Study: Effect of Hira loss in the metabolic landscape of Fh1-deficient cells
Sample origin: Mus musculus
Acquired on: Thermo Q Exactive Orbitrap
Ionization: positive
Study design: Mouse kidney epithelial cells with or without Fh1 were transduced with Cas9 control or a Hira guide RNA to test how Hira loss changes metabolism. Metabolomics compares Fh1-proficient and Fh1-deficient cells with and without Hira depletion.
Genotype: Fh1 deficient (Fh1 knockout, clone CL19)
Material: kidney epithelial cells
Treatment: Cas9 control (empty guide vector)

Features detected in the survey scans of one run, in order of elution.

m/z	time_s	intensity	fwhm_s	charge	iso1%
305.097	768	2.4e5	7	-	-
247.226	768	2.1e5	16	-	-
212.177	768	2.0e5	13	-	-
212.078	769	6.5e5	84	-	-
510.007	769	2.3e5	12	-	-
155.081	769	2.0e5	20	-	-
142.948	770	2.1e5	31	-	-
216.094	770	1.9e5	15	-	-
136.062	772	7.4e5	184	-	-
360.047	772	2.3e5	23	-	-
179.048	772	2.0e5	13	-	-
88.076	773	2.1e6	5	-	-
98.984	773	6.5e5	55	-	-
529.985	773	3.3e5	20	-	-
223.096	773	2.3e5	42	-	-
106.086	773	2.2e5	7	-	-
202.180	773	2.0e5	7	-	-
613.158	774	7.1e5	12	1	11
142.086	774	4.8e5	294	-	-
307.083	774	4.3e5	9	-	-
286.201	774	3.6e5	90	-	-
212.131	775	2.2e5	13	-	-
375.223	776	6.0e5	8	-	-
164.067	776	2.0e5	13	-	-
299.161	776	2.0e5	9	-	-
336.147	776	1.9e5	8	-	-
114.091	777	1.4e6	19	-	-
188.115	777	1.2e6	9	2	22
449.125	777	8.4e5	9	-	-
260.020	777	3.6e5	8	-	-
779.701	777	2.3e5	6	-	-
331.201	779	2.8e5	7	-	-
221.011	779	2.6e5	5	-	-
170.117	779	2.2e5	7	-	-
243.137	779	2.1e5	14	-	-
213.112	779	2.0e5	24	-	-
486.280	780	1.9e5	15	-	-
236.073	780	1.9e5	16	-	-
404.025	781	2.5e5	12	-	-
117.091	781	1.9e5	9	-	-
137.064	782	6.2e5	17	-	-
444.031	783	2.8e5	7	-	-
618.072	783	2.1e5	7	-	-
143.081	784	2.4e6	50	-	-
137.065	784	1.4e6	7	-	-
214.646	786	5.5e5	10	-	-
213.094	787	1.5e6	36	-	-
348.158	787	5.5e5	13	-	-
277.103	787	4.9e5	9	-	-
297.159	787	4.1e5	86	-	-
93.057	787	3.6e5	5	-	-
151.087	787	2.4e5	10	-	-
110.060	788	3.8e5	12	-	-
156.138	788	3.5e5	46	-	-
114.055	788	2.2e5	9	-	-
746.096	789	4.2e5	9	-	-
114.091	790	1.4e6	10	-	-
141.066	790	5.2e5	263	-	-
137.080	790	4.0e5	13	-	-
714.472	790	3.3e5	23	2	134
137.053	790	2.7e5	13	-	-
366.210	790	1.9e5	16	-	-
138.068	791	1.6e6	6	-	-
364.202	791	5.6e5	9	-	-
639.123	791	3.2e5	13	-	-
369.249	792	1.7e6	13	1	29
102.128	792	1.4e6	24	-	-
245.076	792	5.3e5	7	-	-
86.071	792	3.5e5	28	-	-
94.065	792	3.3e5	13	-	-
262.143	792	3.1e5	6	-	-
212.060	792	3.0e5	20	-	-
125.107	792	2.9e5	56	-	-
370.233	792	2.7e5	8	-	-
474.174	792	2.2e5	6	-	-
187.097	792	2.2e5	10	-	-
185.128	794	1.2e6	12	2	30
172.133	794	2.1e5	12	-	-
250.988	794	1.9e5	13	-	-
239.139	795	1.3e6	322	-	-
249.072	795	6.0e5	7	-	-
779.608	795	4.6e5	9	-	-
212.127	795	3.4e5	14	-	-
179.128	796	1.5e6	14	2	20
857.571	796	3.4e5	6	-	-
118.086	797	1.1e6	67	-	-
98.984	797	5.9e5	19	-	-
190.957	798	2.9e5	20	-	-
102.055	798	2.5e5	9	-	-
212.068	798	2.0e5	33	-	-
86.096	798	2.0e5	22	-	-
300.201	798	2.0e5	8	-	-
88.076	803	1.9e6	9	-	-
714.808	803	9.2e5	6	-	-
212.072	803	2.5e5	11	-	-
779.425	804	4.5e5	21	-	-
336.180	804	2.9e5	27	-	-
714.891	805	7.1e5	13	-	-
779.699	805	6.2e5	7	-	-
199.108	805	2.0e5	21	-	-
